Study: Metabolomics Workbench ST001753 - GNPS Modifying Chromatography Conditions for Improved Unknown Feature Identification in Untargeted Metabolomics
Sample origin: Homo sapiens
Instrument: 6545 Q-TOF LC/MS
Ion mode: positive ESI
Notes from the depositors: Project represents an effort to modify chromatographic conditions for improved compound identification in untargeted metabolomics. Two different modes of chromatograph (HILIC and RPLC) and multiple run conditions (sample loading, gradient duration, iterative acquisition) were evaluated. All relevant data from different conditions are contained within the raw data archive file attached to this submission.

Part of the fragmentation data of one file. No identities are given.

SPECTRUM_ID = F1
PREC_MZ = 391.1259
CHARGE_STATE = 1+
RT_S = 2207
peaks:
69.0716  43 | 86.0947  37 | 87.0433  29 | 95.0481  30 | 126.9687  65 | 141.0704  40 | 142.0621  40 | 156.0787  53 | 173.1267  38 | 179.0650  32 |
188.0674  553 | 191.0718  45 | 200.0664  300 | 201.0701  40 | 226.0458  98 | 240.1282  32 | 244.0570  785 | 245.0593  38 | 256.9585  32 | 263.0448  27 |
274.0610  28 | 275.1104  26 | 276.0976  66 | 286.0680  52 | 308.9310  33 | 316.7559  33 | 373.1055  36 | 391.1254  999

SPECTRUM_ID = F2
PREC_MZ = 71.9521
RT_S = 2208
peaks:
41.0391  89 | 42.0339  344 | 44.0138  62 | 44.0501  999 | 55.0545  147 | 55.9341  66 | 55.9569  112 | 56.0498  195 | 57.0579  777 | 70.0635  78 |
71.9518  858

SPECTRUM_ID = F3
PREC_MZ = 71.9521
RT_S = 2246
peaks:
42.0347  434 | 43.0371  70 | 44.0201  257 | 44.0501  999 | 53.0388  237 | 55.0544  389 | 55.9341  99 | 56.0503  283 | 57.0578  557 | 70.2608  47 |
71.9520  940

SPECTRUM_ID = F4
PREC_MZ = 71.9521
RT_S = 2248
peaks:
42.0347  830 | 44.0122  93 | 44.0501  992 | 44.9775  36 | 55.0546  715 | 55.9573  250 | 56.0494  424 | 57.0576  703 | 71.9520  999

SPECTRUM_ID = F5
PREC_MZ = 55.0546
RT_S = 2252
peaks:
53.9395  189 | 54.9381  999 | 54.9652  23

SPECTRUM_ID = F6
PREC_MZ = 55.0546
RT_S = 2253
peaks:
53.9393  999 | 54.0086  450 | 54.0919  14 | 54.9373  877 | 55.1159  84

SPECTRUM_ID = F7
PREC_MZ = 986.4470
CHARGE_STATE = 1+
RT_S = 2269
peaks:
372.1757  18 | 464.1902  20 | 793.3813  12 | 862.4438  14 | 866.1015  35 | 868.6791  16 | 869.9354  17 | 871.1743  14 | 874.1696  13 | 883.3433  13 |
890.3883  26 | 892.8293  29 | 893.2385  38 | 895.1340  15 | 896.4308  31 | 903.2078  28 | 916.8156  38 | 921.6111  23 | 926.1429  29 | 961.8411  35 |
962.5130  11 | 962.8451  14 | 974.4515  13 | 974.8251  18 | 978.2157  25 | 980.8028  15 | 981.7704  14 | 986.4474  999

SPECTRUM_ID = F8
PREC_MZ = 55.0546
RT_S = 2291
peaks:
53.9393  336 | 54.9378  999 | 55.0012  13 | 55.0170  64

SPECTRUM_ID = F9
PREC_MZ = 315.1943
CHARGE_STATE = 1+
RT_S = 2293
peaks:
60.0827  88 | 85.0279  82 | 86.0332  101 | 120.0782  56 | 134.0600  74 | 141.0681  99 | 145.1000  64 | 161.0700  55 | 176.1122  49 | 197.1310  383 |
199.0835  55 | 199.1208  151 | 199.1436  72 | 209.1283  72 | 211.1440  110 | 226.1168  53 | 227.1169  999 | 228.1209  59 | 243.1375  204 | 244.1400  46 |
251.1767  96 | 253.1315  71 | 255.1120  682 | 256.1155  46 | 269.1275  455 | 269.1856  58 | 287.1377  228 | 297.1216  72

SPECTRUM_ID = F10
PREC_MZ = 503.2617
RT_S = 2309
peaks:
70.0640  76 | 111.0774  58 | 113.9598  49 | 168.9577  76 | 176.9438  105 | 184.9480  70 | 202.1437  59 | 213.1243  47 | 253.1406  90 | 255.0312  47 |
281.0469  63 | 287.1985  46 | 315.1916  91 | 341.1132  148 | 342.0857  63 | 364.1118  63 | 369.1129  339 | 387.1245  146 | 399.1242  464 | 403.1143  63 |
414.1203  56 | 415.1176  212 | 417.1313  423 | 432.1308  93 | 433.1280  486 | 458.1328  62 | 463.1376  426 | 503.2581  999

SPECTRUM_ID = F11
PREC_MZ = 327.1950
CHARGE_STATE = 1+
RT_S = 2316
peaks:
69.0691  274 | 81.0695  556 | 85.0645  357 | 97.0653  263 | 98.9826  291 | 104.1052  255 | 121.0625  698 | 123.0781  300 | 131.0854  400 | 137.0948  350 |
139.0720  341 | 143.0847  259 | 145.0993  396 | 147.0780  268 | 157.0444  267 | 157.0987  370 | 169.1001  330 | 183.1140  338 | 187.1105  422 | 195.1133  411 |
201.0886  340 | 207.1125  461 | 225.1610  284 | 254.1621  264 | 276.1472  276 | 291.1793  338 | 309.1823  658 | 327.1925  999

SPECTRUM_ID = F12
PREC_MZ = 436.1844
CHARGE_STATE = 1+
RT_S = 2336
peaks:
74.0964  41 | 138.0520  999 | 277.1312  134 | 321.1186  208 | 331.1065  30

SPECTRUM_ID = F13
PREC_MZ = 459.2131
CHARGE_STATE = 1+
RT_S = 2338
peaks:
55.0536  41 | 84.0810  34 | 121.0522  41 | 151.0750  31 | 193.0616  32 | 207.0910  999 | 208.0961  89 | 225.1012  266 | 226.1018  34 | 235.0938  56 |
236.1016  47 | 283.1653  31 | 318.6613  34 | 431.2060  497 | 432.2051  40 | 459.2132  111

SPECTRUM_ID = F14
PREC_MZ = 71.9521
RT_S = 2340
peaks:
42.0344  366 | 43.4540  32 | 44.0121  85 | 44.0502  764 | 55.0547  318 | 55.9350  187 | 55.9580  89 | 56.0501  97 | 57.0575  461 | 70.0649  41 |
71.9515  999

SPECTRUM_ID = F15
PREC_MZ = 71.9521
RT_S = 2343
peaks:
42.0346  433 | 44.0133  105 | 44.0503  580 | 55.0545  280 | 55.9338  156 | 55.9568  89 | 56.0492  219 | 57.0574  999 | 71.9519  987

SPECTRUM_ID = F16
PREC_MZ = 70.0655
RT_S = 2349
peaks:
43.0547  340 | 44.0500  81 | 51.0218  164 | 51.0470  11 | 61.0690  34 | 68.0489  50 | 70.0652  999

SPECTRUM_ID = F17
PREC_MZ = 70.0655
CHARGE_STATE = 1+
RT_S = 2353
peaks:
41.0398  14 | 43.0549  110 | 44.0494  57 | 70.0652  999

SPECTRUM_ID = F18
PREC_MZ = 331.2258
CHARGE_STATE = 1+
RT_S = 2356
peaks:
67.0547  471 | 83.0856  355 | 93.0703  363 | 105.0715  382 | 107.0865  381 | 113.0596  297 | 121.1021  576 | 143.0840  508 | 145.1016  475 | 155.0883  349 |
157.0984  377 | 159.1144  559 | 173.1303  380 | 175.1112  374 | 177.0901  293 | 177.1264  305 | 185.0930  360 | 187.1102  500 | 209.1293  493 | 213.1276  409 |
231.1351  404 | 253.1949  790 | 267.2087  474 | 283.2032  511 | 295.2048  951 | 301.2155  308 | 313.2141  999 | 331.2220  808

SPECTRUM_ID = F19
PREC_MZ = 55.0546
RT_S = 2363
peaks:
53.0387  999

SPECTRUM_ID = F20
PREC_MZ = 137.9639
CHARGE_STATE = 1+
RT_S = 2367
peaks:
43.0183  94 | 55.9353  174 | 67.0527  162 | 79.0525  57 | 81.0713  69 | 81.9379  999 | 81.9759  30 | 82.0070  44 | 90.9950  121 | 93.0577  146 |
96.0426  95 | 96.9374  85 | 108.0545  47 | 110.0675  162

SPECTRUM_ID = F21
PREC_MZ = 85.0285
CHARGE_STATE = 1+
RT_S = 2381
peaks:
40.9704  999 | 43.0180  42 | 44.9971  55 | 55.9347  501 | 56.9426  526 | 56.9646  65 | 57.0331  78 | 85.0279  108

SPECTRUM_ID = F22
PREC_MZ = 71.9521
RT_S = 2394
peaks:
42.0348  278 | 43.0421  78 | 44.0498  646 | 55.0546  500 | 55.9343  265 | 55.9568  140 | 56.0494  510 | 57.0575  461 | 70.0656  67 | 71.9519  999

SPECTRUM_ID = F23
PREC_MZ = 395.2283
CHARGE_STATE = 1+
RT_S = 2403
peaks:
81.0694  37 | 86.0965  999 | 143.1167  64 | 149.0232  33 | 197.1272  149 | 225.1234  133

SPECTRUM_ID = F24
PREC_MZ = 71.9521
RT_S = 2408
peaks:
40.1742  49 | 42.0345  254 | 44.0143  82 | 44.0502  656 | 55.0542  262 | 55.9351  162 | 55.9573  255 | 56.0509  182 | 57.0569  280 | 71.9525  999

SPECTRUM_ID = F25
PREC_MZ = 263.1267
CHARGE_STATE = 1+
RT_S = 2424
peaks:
43.0191  201 | 85.0273  534 | 91.0518  467 | 103.0173  623 | 131.0680  184 | 132.9019  433 | 133.0978  367 | 137.8839  369 | 159.1128  374 | 165.0881  361 |
167.8607  263 | 170.1055  983 | 172.8549  206 | 173.0774  610 | 173.1258  346 | 189.0851  386 | 193.0818  320 | 205.1169  131 | 213.9423  476 | 217.0527  655 |
217.1217  583 | 217.9849  205 | 220.9117  287 | 234.9533  259 | 245.0828  601 | 245.1206  128 | 248.0321  936 | 263.1257  999

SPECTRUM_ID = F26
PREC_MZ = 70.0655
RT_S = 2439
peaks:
41.0399  246 | 43.0549  129 | 53.1210  22 | 53.9402  126 | 55.0400  51 | 68.0541  29 | 70.0650  999

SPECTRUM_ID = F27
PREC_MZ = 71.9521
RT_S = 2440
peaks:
40.1561  40 | 42.0345  370 | 43.9503  28 | 44.0504  906 | 53.0389  102 | 53.9397  73 | 55.0547  229 | 55.9340  180 | 55.9558  44 | 56.0511  227 |
57.0582  223 | 71.9522  999

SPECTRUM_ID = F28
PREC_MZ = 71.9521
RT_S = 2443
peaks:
40.0816  40 | 42.0341  180 | 43.0547  143 | 44.0498  805 | 55.0547  235 | 55.9343  199 | 56.0498  136 | 56.9368  26 | 57.0577  569 | 71.9519  999

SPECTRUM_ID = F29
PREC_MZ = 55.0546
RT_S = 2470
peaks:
53.9394  999 | 53.9969  235 | 54.9350  225 | 54.9472  299 | 54.9713  8

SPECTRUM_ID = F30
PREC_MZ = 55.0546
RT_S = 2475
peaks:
53.9392  999 | 53.9719  22 | 54.9372  847 | 54.9453  457

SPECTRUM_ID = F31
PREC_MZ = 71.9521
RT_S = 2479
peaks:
42.0336  334 | 44.0501  767 | 44.1509  31 | 55.0540  292 | 55.1175  39 | 55.9342  241 | 55.9569  92 | 56.0500  141 | 57.0581  896 | 57.1740  36 |
71.9522  999

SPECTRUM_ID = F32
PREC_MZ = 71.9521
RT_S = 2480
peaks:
40.0258  16 | 40.2868  19 | 42.0336  355 | 44.0121  65 | 44.0221  78 | 44.0424  63 | 44.0496  470 | 44.3184  26 | 55.0552  231 | 55.9348  206 |
56.0498  93 | 56.1758  15 | 56.2100  27 | 57.0576  239 | 71.9516  999

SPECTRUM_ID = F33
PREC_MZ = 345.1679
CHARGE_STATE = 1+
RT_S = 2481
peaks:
55.0176  127 | 57.0342  127 | 83.0480  150 | 87.0435  146 | 91.0530  183 | 95.0862  169 | 119.0817  141 | 123.1150  120 | 144.0753  155 | 151.1098  193 |
155.0676  127 | 165.1259  163 | 171.0623  133 | 171.1119  167 | 175.0782  302 | 186.9654  250 | 201.0884  240 | 220.1054  273 | 224.8243  120 | 227.1025  149 |
229.9806  132 | 257.1718  159 | 271.0931  123 | 281.1121  129 | 291.1991  177 | 327.1708  240 | 328.1516  153 | 345.1668  999

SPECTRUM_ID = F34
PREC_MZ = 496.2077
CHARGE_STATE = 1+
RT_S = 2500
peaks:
166.0845  81 | 194.0815  52 | 243.1097  68 | 255.1102  81 | 277.1161  38 | 284.1134  35 | 285.1215  593 | 301.1166  317 | 302.1246  84 | 303.1325  999 |
304.1380  51

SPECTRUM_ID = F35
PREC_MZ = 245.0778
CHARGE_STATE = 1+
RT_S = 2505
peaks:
43.0192  262 | 67.0548  919 | 67.0776  75 | 67.0898  31 | 70.0628  201 | 72.9385  59 | 84.9355  427 | 84.9625  999 | 98.9587  400 | 120.8799  437 |
129.8766  183 | 137.9239  526 | 143.0726  811 | 145.0471  446 | 145.8384  203 | 155.0457  281 | 164.8753  269 | 165.8365  96 | 168.9183  55 | 169.0814  471 |
169.8732  409 | 170.8641  675 | 171.8539  965 | 175.0750  86 | 184.8581  380 | 201.1573  518 | 203.1071  293 | 227.1044  198

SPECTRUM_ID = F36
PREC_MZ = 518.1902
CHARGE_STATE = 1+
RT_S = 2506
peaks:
323.0975  35 | 324.1051  999 | 325.1110  110 | 518.1899  173

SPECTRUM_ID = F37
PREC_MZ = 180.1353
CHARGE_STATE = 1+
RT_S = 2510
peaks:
66.9861  791 | 68.0574  204 | 78.0416  60 | 94.9431  897 | 95.9734  349 | 104.0477  999 | 105.0732  468 | 110.0933  335 | 117.0684  119 | 120.0509  195 |
121.0593  708 | 123.1017  744 | 130.0831  559 | 135.9113  546 | 137.0793  104 | 150.9579  708

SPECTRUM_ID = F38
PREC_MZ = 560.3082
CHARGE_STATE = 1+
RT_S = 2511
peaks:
43.0178  42 | 113.0235  57 | 141.0158  102 | 147.1153  70 | 157.0990  65 | 159.0285  53 | 163.1097  61 | 187.1488  47 | 203.1076  53 | 251.1750  95 |
253.1920  287 | 255.2092  44 | 271.2050  81 | 277.1906  76 | 283.2049  166 | 285.2185  46 | 295.2038  427 | 301.2143  516 | 302.2204  60 | 303.2332  61 |
313.2142  999 | 314.2167  120 | 319.2254  162 | 331.2267  791 | 332.2269  130 | 349.2319  152 | 507.2515  42 | 560.3055  46

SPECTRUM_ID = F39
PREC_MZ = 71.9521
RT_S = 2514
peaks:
42.0335  247 | 43.0425  161 | 44.0505  419 | 55.0551  549 | 55.9348  206 | 56.0501  322 | 57.0579  953 | 70.0630  46 | 71.9527  999

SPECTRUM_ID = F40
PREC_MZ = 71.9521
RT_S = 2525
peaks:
42.0353  397 | 44.0499  752 | 53.9400  81 | 55.0544  433 | 55.9354  136 | 55.9579  86 | 56.0498  218 | 57.0581  296 | 71.9517  999

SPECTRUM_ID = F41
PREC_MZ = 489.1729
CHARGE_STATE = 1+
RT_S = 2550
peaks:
112.0747  32 | 136.9215  157 | 177.9471  335 | 229.0866  42 | 327.1607  31 | 407.1177  999 | 408.1241  92

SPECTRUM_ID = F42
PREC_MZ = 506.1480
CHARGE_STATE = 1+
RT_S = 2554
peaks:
72.9371  58 | 100.1110  36 | 110.0702  35 | 113.9629  584 | 114.9648  107 | 133.0853  136 | 154.9896  135 | 155.9918  36 | 159.0917  35 | 193.9205  792 |
194.9223  211 | 201.1493  41 | 234.9436  107 | 235.9425  61 | 254.2009  62 | 268.9383  35 | 327.1227  62 | 343.1348  201 | 344.1371  864 | 345.1342  78 |
392.1410  112 | 407.1166  64 | 423.0890  286 | 424.0958  999 | 425.0922  181 | 433.1642  36 | 465.1203  110 | 466.1104  51

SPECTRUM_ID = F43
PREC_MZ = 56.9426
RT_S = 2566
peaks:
42.0344  86 | 56.9421  999

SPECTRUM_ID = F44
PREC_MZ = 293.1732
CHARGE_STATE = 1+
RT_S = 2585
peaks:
95.0480  69 | 102.0901  128 | 120.0517  55 | 123.1186  85 | 134.0603  136 | 137.0591  236 | 137.1293  140 | 138.0965  113 | 160.0571  94 | 162.0082  43 |
167.0701  27 | 168.1044  95 | 171.0581  59 | 172.8580  69 | 183.0933  108 | 201.0732  133 | 211.1393  90 | 221.0881  88 | 235.1560  33 | 240.1316  65 |
243.1363  18 | 247.0939  38 | 250.0774  25 | 252.8176  31 | 261.1071  104 | 275.1540  69 | 275.1970  144 | 293.1709  999

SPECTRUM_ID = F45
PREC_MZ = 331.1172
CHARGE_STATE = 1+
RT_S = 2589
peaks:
43.0175  109 | 81.0685  163 | 98.9853  127 | 103.0521  67 | 107.0820  66 | 133.0657  73 | 151.0371  69 | 162.8718  63 | 165.0864  70 | 169.0964  122 |
171.0064  184 | 173.0938  65 | 182.0566  97 | 183.0984  999 | 189.0146  82 | 191.1419  65 | 210.8533  69 | 225.0526  90 | 243.1111  86 | 255.1410  60 |
270.1069  62 | 271.1087  320 | 271.1427  137 | 285.1125  61 | 289.1163  375 | 299.1408  169 | 313.1714  147 | 331.1135  261

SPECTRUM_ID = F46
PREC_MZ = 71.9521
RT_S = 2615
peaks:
42.0352  78 | 43.0557  200 | 44.0502  999 | 55.0548  639 | 55.9342  252 | 55.9577  100 | 56.0493  269 | 57.0578  275 | 70.0653  71 | 71.9520  448

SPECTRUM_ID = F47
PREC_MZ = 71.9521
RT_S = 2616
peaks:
41.0392  252 | 42.0351  120 | 44.0503  999 | 55.0541  266 | 55.9582  172 | 56.0491  72 | 57.0581  164 | 71.9522  921

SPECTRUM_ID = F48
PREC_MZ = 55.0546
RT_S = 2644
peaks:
53.9397  999 | 53.9670  15 | 54.9383  824 | 54.9653  15

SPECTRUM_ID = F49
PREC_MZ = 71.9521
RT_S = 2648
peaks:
42.0343  182 | 44.0500  999 | 55.0547  372 | 55.9349  309 | 55.9576  40 | 56.0498  185 | 57.0580  450 | 71.9517  760

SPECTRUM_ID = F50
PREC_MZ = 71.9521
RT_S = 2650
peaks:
42.0343  289 | 43.0377  104 | 43.0532  74 | 44.0504  702 | 53.0390  98 | 55.0549  279 | 55.9346  73 | 56.0493  204 | 57.0588  418 | 71.9528  999

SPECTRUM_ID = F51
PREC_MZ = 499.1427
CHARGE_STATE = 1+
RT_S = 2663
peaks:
70.9801  57 | 223.0407  33 | 225.0567  287 | 269.0464  783 | 270.0503  50 | 455.1510  35 | 499.1407  999
